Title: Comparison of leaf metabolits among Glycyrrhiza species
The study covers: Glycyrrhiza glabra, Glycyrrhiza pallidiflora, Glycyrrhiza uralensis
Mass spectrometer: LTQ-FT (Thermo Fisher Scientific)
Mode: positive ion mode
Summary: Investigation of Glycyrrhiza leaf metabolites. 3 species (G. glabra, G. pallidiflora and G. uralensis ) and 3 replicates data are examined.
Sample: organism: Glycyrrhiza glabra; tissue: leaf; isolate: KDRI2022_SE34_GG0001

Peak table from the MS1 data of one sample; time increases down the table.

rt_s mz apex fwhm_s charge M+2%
413 233.063 7.5e4 6 - -
413 308.001 4.8e4 36 - -
413 233.061 3.2e4 8 - -
413 459.102 3.1e4 8 - -
413 745.202 2.6e4 9 - -
415 321.116 4.9e4 9 - -
415 330.140 4.4e4 14 - -
415 309.998 3.8e4 17 - -
417 242.088 4.7e4 15 1 -
419 667.170 1.4e5 7 1 -
419 624.235 1.1e5 5 - -
419 662.185 6.8e4 7 - -
419 662.204 6.7e4 5 - -
419 629.190 6.0e4 7 - -
419 683.144 4.2e4 7 - -
420 664.117 5.6e4 8 - -
420 607.209 5.2e4 11 - -
420 645.188 3.7e4 7 - -
420 299.134 3.6e4 7 - -
422 316.160 9.3e4 11 - -
422 426.197 7.7e4 6 - -
422 321.116 7.7e4 9 - -
422 291.130 6.7e4 9 - -
422 332.134 5.9e4 6 - -
422 430.119 5.8e4 8 - -
422 374.166 5.6e4 13 - -
422 435.075 4.7e4 8 - -
422 617.227 3.8e4 8 - -
424 319.100 1.4e5 7 - -
424 782.257 6.8e4 9 1 -
424 610.257 5.7e4 8 - -
424 314.138 4.9e4 8 - -
424 319.093 2.9e4 9 - -
428 321.099 1.0e5 5 - -
428 641.164 3.6e4 10 - -
428 363.126 3.3e4 7 - -
428 641.180 2.8e4 10 - -
431 287.197 4.4e4 7 - -
434 235.180 6.7e4 21 1 -
434 235.177 3.0e4 24 - -
440 377.042 2.5e4 14 - -
445 376.029 3.2e4 27 - -
445 378.026 2.5e4 32 - -
446 380.032 4.4e4 40 - -
449 205.082 3.8e4 12 - -
455 378.035 1.3e5 112 1 -
457 205.082 2.9e4 15 - -
458 308.001 5.0e4 28 - -
458 1123.679 4.2e4 155 - -
458 235.177 3.5e4 31 - -
460 380.032 4.1e4 31 - -
462 235.181 8.2e4 40 - -
465 235.181 5.0e4 6 - -
470 407.043 4.4e4 10 - -
471 309.998 3.8e4 7 - -
476 617.088 3.8e4 30 1 -
479 235.181 6.2e4 27 - -
479 309.998 3.4e4 6 1 -
482 407.043 4.9e4 24 1 -
483 615.036 6.9e4 45 1 6
494 309.998 4.1e4 23 - -
494 380.032 4.1e4 9 1 -
494 377.042 3.1e4 20 - -
494 609.272 2.9e4 368 - -
494 429.025 2.9e4 39 - -
503 309.999 3.4e4 6 1 -
506 235.181 5.8e4 6 - -
509 235.181 6.1e4 48 - -
511 380.032 4.0e4 15 - -
514 235.181 5.4e4 6 - -
531 235.181 5.6e4 6 - -
532 380.032 4.0e4 26 1 -
548 235.181 6.0e4 38 - -
551 380.032 3.7e4 16 - -
552 309.998 3.1e4 6 1 -
554 235.181 4.8e4 5 - -
568 380.032 3.4e4 19 1 -
578 1124.683 3.0e4 108 - -
580 321.116 1.0e5 5 - -
580 316.160 7.4e4 6 - -
580 374.166 4.2e4 6 - -
580 379.121 3.0e4 5 - -
581 617.227 5.2e4 6 - -
583 319.100 1.4e5 6 - -
583 615.211 1.2e5 6 - -
583 610.256 6.6e4 6 1 -
583 314.138 4.0e4 6 - -
583 319.093 3.5e4 9 - -
583 314.142 2.5e4 6 - -
584 407.043 4.6e4 6 - -
584 453.122 4.5e4 5 - -
584 256.139 3.9e4 5 - -
584 557.206 3.3e4 8 1 -
584 615.036 3.2e4 6 - -
584 380.032 2.9e4 8 - -
584 527.092 2.6e4 8 - -
586 661.114 4.1e4 8 - -
586 261.095 3.6e4 8 - -
586 287.197 2.8e4 6 - -
592 309.999 2.6e4 11 1 -
595 332.134 2.5e4 9 - -
597 380.032 3.3e4 19 - -
602 309.998 2.7e4 6 - -
610 380.032 2.9e4 11 1 -
642 309.998 2.8e4 16 1 -
643 235.181 5.9e4 81 1 -
649 235.181 4.6e4 6 1 -
660 376.039 1.1e5 6 - -
697 376.038 1.1e5 40 1 -
697 235.181 6.3e4 58 - -
697 380.032 3.3e4 25 - -
706 380.032 3.4e4 26 1 14
710 376.038 1.1e5 13 - -
720 599.159 4.1e4 9 1 -
720 289.092 3.2e4 12 1 -
720 311.074 2.8e4 14 - -
724 235.181 6.0e4 22 - -
741 380.032 3.4e4 22 1 -
745 235.180 5.6e4 24 - -
755 380.032 3.6e4 7 - -
768 376.038 1.2e5 154 1 -
768 235.181 5.8e4 18 - -
768 380.032 3.6e4 16 1 13
768 709.180 2.6e4 23 - -
784 380.032 3.8e4 16 1 -
787 235.181 5.5e4 18 - -
794 671.201 3.3e4 9 1 -
798 383.145 2.9e4 12 1 -
798 309.999 2.8e4 11 - -
800 235.180 5.6e4 29 - -
803 235.181 5.2e4 7 - -
810 275.110 2.7e4 12 - -
812 380.032 3.3e4 18 - -
812 321.096 2.9e4 10 2 -
813 321.092 4.9e4 10 2 -
813 641.164 4.5e4 10 1 9
813 663.173 4.5e4 10 1 -
813 340.073 3.0e4 6 - -
815 284.099 7.1e4 10 1 -
817 235.181 5.6e4 13 1 -
822 383.144 3.6e4 9 1 -
827 383.145 8.6e4 8 1 -
832 380.032 3.4e4 9 - -
834 282.155 3.6e4 11 1 -
835 287.110 3.8e4 9 1 -
837 235.181 6.0e4 32 - -
839 380.032 3.4e4 18 1 -
849 348.129 7.6e4 9 - -
851 353.084 6.0e4 12 1 -
862 463.106 2.6e4 10 - -
865 235.181 5.7e4 7 - -
871 376.038 1.4e5 9 1 -
871 380.032 4.5e4 35 1 -
871 308.001 3.6e4 7 - -
871 309.998 3.4e4 48 - -
892 380.032 3.4e4 7 - -
901 235.181 5.4e4 7 - -
906 376.038 1.3e5 44 1 92
906 380.032 4.3e4 21 1 10
906 308.001 4.1e4 21 1 -
911 309.999 3.0e4 10 - -
911 328.160 2.7e4 10 1 -
913 333.116 3.3e4 14 1 -
918 235.181 5.8e4 7 - -
921 287.110 5.9e4 12 1 -
923 282.155 3.3e4 8 - -
924 235.181 7.0e4 75 - -
924 380.032 4.9e4 15 - -
926 611.140 6.2e4 12 1 -
926 308.001 3.3e4 9 - -
928 235.181 6.2e4 7 - -
928 377.042 2.6e4 9 - -
930 308.001 4.1e4 48 - -
933 289.126 4.9e4 12 1 -
937 380.032 3.8e4 29 - -
937 309.998 3.0e4 16 - -
938 397.111 3.1e4 7 - -
938 392.155 2.6e4 10 1 -
944 308.001 3.6e4 10 1 -
954 347.131 7.1e4 28 - -
957 325.150 3.0e4 8 1 -
959 342.176 4.8e4 28 1 -
964 235.181 6.9e4 52 - -
971 235.181 6.3e4 7 - -
971 377.042 2.7e4 24 - -
978 207.113 3.0e4 7 - -
982 376.040 1.2e5 7 - -
982 610.285 1.2e5 545 - -
982 380.032 4.1e4 49 - -
985 235.181 4.6e4 7 - -
985 485.213 3.6e4 12 1 -
985 207.113 3.1e4 7 - -
985 504.208 2.9e4 11 1 -
985 538.156 2.8e4 14 - -
987 377.042 2.7e4 28 - -
994 342.116 6.8e4 35 1 -
1001 361.111 2.8e4 12 - -
1009 867.215 3.5e4 12 1 -
1015 376.038 1.4e5 43 1 -
1015 235.181 6.9e4 12 - -
